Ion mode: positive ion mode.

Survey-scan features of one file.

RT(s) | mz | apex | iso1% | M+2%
1051 | 706.696 | 6.2e1 | - | -
1051 | 551.518 | 5.9e1 | - | -
1051 | 530.829 | 2.7e1 | - | -
1051 | 621.596 | 8.3e1 | - | -
1051 | 692.673 | 6.8e1 | - | -
1051 | 697.615 | 3.8e1 | - | -
1051 | 530.454 | 3.0e1 | - | -
1051 | 519.446 | 2.6e1 | - | -
1051 | 974.775 | 2.5e1 | - | -
1051 | 452.401 | 1.7e1 | - | -
1052 | 678.664 | 8.3e1 | - | -
1052 | 656.591 | 7.2e1 | - | -
1052 | 647.596 | 7.1e1 | - | -
1052 | 522.483 | 6.2e1 | - | -
1052 | 563.515 | 6.0e1 | - | -
1052 | 549.501 | 5.6e1 | - | -
1052 | 629.547 | 5.3e1 | - | -
1052 | 535.485 | 4.4e1 | - | -
1052 | 497.477 | 2.0e1 | - | -
1052 | 574.516 | 8.3e1 | - | -
1052 | 595.577 | 7.5e1 | - | -
1052 | 512.506 | 5.8e1 | - | -
1052 | 546.492 | 5.8e1 | 58 | -
1052 | 671.597 | 5.3e1 | - | -
1052 | 641.559 | 4.6e1 | - | -
1052 | 523.474 | 3.3e1 | - | -
1052 | 492.428 | 2.6e1 | - | -
1052 | 585.600 | 2.4e1 | - | -
1052 | 499.486 | 1.7e1 | - | -
1053 | 652.648 | 7.8e1 | - | -
1053 | 635.599 | 7.7e1 | - | -
1053 | 645.582 | 7.2e1 | - | -
1053 | 686.632 | 6.6e1 | - | -
1053 | 553.544 | 6.1e1 | - | -
1053 | 557.446 | 4.0e1 | - | -
1053 | 577.523 | 6.1e1 | - | -
1053 | 496.471 | 5.1e1 | - | -
1053 | 559.477 | 5.0e1 | - | -
1053 | 585.496 | 4.9e1 | - | -
1053 | 525.500 | 4.5e1 | - | -
1053 | 663.447 | 4.0e1 | - | -
1053 | 694.467 | 3.0e1 | - | -
1053 | 743.686 | 2.2e1 | - | -
1054 | 157.080 | 5.1e1 | - | -
1054 | 561.491 | 4.6e1 | - | -
1054 | 573.495 | 4.2e1 | - | -
1054 | 583.587 | 3.6e1 | - | -
1054 | 768.715 | 2.0e1 | - | -
1054 | 186.143 | 1.6e1 | - | -
1054 | 553.534 | 5.8e1 | - | -
1054 | 572.494 | 5.1e1 | - | -
1054 | 555.549 | 4.4e1 | - | -
1054 | 743.470 | 1.9e1 | - | -
1055 | 685.412 | 7.1e1 | - | -
1055 | 657.583 | 5.7e1 | - | -
1055 | 528.536 | 4.2e1 | - | -
1055 | 500.502 | 2.7e1 | - | -
1055 | 505.442 | 1.9e1 | - | -
1055 | 558.491 | 4.1e1 | - | -
1055 | 518.467 | 3.3e1 | - | -
1055 | 482.448 | 2.7e1 | - | -
1055 | 516.439 | 2.1e1 | - | -
1056 | 100.108 | 6.8e1 | - | -
1056 | 661.605 | 6.0e1 | - | -
1056 | 102.123 | 5.5e1 | - | -
1056 | 870.758 | 4.4e1 | - | -
1056 | 697.635 | 3.3e1 | - | -
1056 | 1346.648 | 2.4e1 | - | -
1057 | 544.465 | 3.4e1 | - | -
1057 | 742.687 | 3.0e1 | - | -
1057 | 651.639 | 6.0e1 | - | -
1057 | 469.919 | 5.9e1 | - | -
1057 | 615.533 | 5.3e1 | - | -
1057 | 741.848 | 4.7e1 | - | -
1057 | 657.566 | 4.4e1 | - | -
1057 | 679.667 | 4.1e1 | - | -
1057 | 447.897 | 3.9e1 | - | -
1057 | 626.638 | 3.3e1 | - | -
1057 | 923.795 | 2.6e1 | - | -
1057 | 571.470 | 2.5e1 | - | -
1057 | 991.787 | 2.1e1 | - | -
1057 | 764.526 | 2.0e1 | - | -
1057 | 294.940 | 1.9e1 | - | -
1057 | 1550.610 | 1.7e1 | - | -
1058 | 532.465 | 4.8e1 | - | -
1058 | 673.874 | 3.6e1 | - | -
1058 | 1210.662 | 2.0e1 | - | -
1058 | 741.858 | 4.2e1 | - | -
1058 | 559.479 | 4.2e1 | - | -
1058 | 537.894 | 3.8e1 | - | -
1058 | 1246.735 | 3.2e1 | - | -
1058 | 701.655 | 3.1e1 | - | -
1058 | 105.949 | 2.2e1 | - | -
1058 | 940.765 | 2.2e1 | - | -
1059 | 1110.779 | 6.9e1 | - | -
1059 | 591.542 | 6.8e1 | - | -
1059 | 649.620 | 6.6e1 | - | -
1059 | 677.657 | 6.4e1 | - | -
1059 | 601.516 | 5.7e1 | - | -
1059 | 468.090 | 5.5e1 | - | -
1059 | 567.549 | 5.3e1 | - | -
1059 | 721.561 | 5.1e1 | - | -
1059 | 1178.745 | 5.1e1 | - | -
1059 | 469.087 | 4.5e1 | - | -
1059 | 1142.688 | 2.5e1 | - | -
1059 | 495.468 | 1.8e1 | - | -
1059 | 567.895 | 1.4e1 | - | -
1059 | 1042.775 | 6.5e1 | 36 | -
1059 | 714.651 | 5.0e1 | - | -
1059 | 561.489 | 5.0e1 | - | -
1059 | 555.540 | 4.1e1 | - | -
1059 | 569.550 | 3.8e1 | - | -
1059 | 877.811 | 3.6e1 | - | -
1059 | 1074.715 | 3.2e1 | - | -
1059 | 1127.742 | 2.4e1 | - | -
1059 | 1149.767 | 2.3e1 | - | -
1059 | 270.971 | 1.6e1 | - | -
1060 | 605.551 | 7.3e1 | - | -
1060 | 809.842 | 4.2e1 | - | -
1060 | 584.587 | 3.9e1 | - | -
1060 | 938.738 | 3.9e1 | - | -
1060 | 877.827 | 3.8e1 | - | -
1060 | 1006.733 | 3.4e1 | - | -
1060 | 706.673 | 6.9e1 | - | -
1060 | 659.595 | 6.5e1 | - | -
1060 | 694.674 | 5.8e1 | - | -
1060 | 657.586 | 5.4e1 | - | -
1060 | 802.771 | 4.9e1 | - | -
1060 | 673.860 | 3.6e1 | - | -
1060 | 242.924 | 2.7e1 | - | -
1060 | 582.846 | 1.7e1 | - | -
1061 | 666.652 | 8.1e1 | - | -
1061 | 619.574 | 7.7e1 | - | -
1061 | 614.537 | 5.9e1 | - | -
1061 | 611.617 | 4.7e1 | - | -
1061 | 537.495 | 4.1e1 | - | -
1061 | 655.561 | 3.9e1 | - | -
1061 | 518.448 | 3.2e1 | - | -
1061 | 855.802 | 2.7e1 | - | -
1061 | 1059.758 | 2.1e1 | - | -
1061 | 575.518 | 6.5e1 | - | -
1061 | 714.666 | 5.1e1 | - | -
1061 | 496.471 | 3.8e1 | - | -
1061 | 710.640 | 3.6e1 | - | -
1061 | 717.689 | 3.6e1 | - | -
1061 | 504.437 | 2.3e1 | - | -
1061 | 1210.684 | 2.2e1 | - | -
1062 | 540.533 | 8.5e1 | - | -
1062 | 651.630 | 6.4e1 | - | -
1062 | 675.628 | 6.2e1 | - | -
1062 | 629.550 | 6.0e1 | - | -
1062 | 406.321 | 4.9e1 | - | -
1062 | 712.649 | 3.9e1 | - | -
1062 | 506.461 | 3.6e1 | - | -
1062 | 509.470 | 2.6e1 | - | -
1062 | 754.696 | 2.5e1 | - | -
1062 | 692.676 | 8.1e1 | - | -
1062 | 672.613 | 7.1e1 | - | -
1062 | 522.488 | 6.5e1 | - | -
1062 | 700.645 | 5.7e1 | - | -
1062 | 553.528 | 5.4e1 | - | -
1062 | 627.543 | 5.1e1 | - | -
1062 | 546.477 | 5.0e1 | - | -
1062 | 520.470 | 4.9e1 | - | -
1062 | 537.903 | 3.6e1 | - | -
1062 | 666.798 | 3.0e1 | - | -
1062 | 480.437 | 2.9e1 | - | -
1062 | 505.424 | 2.6e1 | - | -
1062 | 464.408 | 2.3e1 | - | -
1062 | 871.758 | 1.7e1 | - | -
1063 | 602.544 | 8.5e1 | - | -
1063 | 649.630 | 8.0e1 | - | -
1063 | 577.527 | 6.6e1 | - | -
1063 | 413.256 | 4.4e1 | - | -
1063 | 535.491 | 4.1e1 | - | -
1063 | 523.486 | 3.7e1 | - | -
1063 | 530.446 | 2.9e1 | - | -
1063 | 1013.798 | 2.3e1 | - | -
1063 | 719.849 | 2.2e1 | - | -
1063 | 567.555 | 6.9e1 | - | -
1063 | 534.487 | 6.5e1 | - | -
1063 | 721.577 | 5.4e1 | - | -
1063 | 699.613 | 5.0e1 | - | -
1063 | 494.451 | 4.1e1 | - | -
1063 | 583.588 | 4.0e1 | - | -
1064 | 609.596 | 7.9e1 | - | -
1064 | 635.602 | 7.8e1 | - | -
1064 | 702.660 | 7.2e1 | - | -
1064 | 603.540 | 7.2e1 | - | -
1064 | 657.577 | 6.1e1 | - | -
1064 | 508.470 | 5.3e1 | - | -
1064 | 766.690 | 3.1e1 | - | -
1064 | 470.459 | 1.7e1 | - | -
1064 | 565.535 | 7.0e1 | - | -
1064 | 659.605 | 6.5e1 | - | -
1064 | 628.565 | 6.2e1 | - | -
1064 | 726.665 | 4.3e1 | - | -
1064 | 744.715 | 3.2e1 | - | -
1064 | 557.463 | 2.8e1 | - | -
1065 | 595.579 | 8.0e1 | - | -
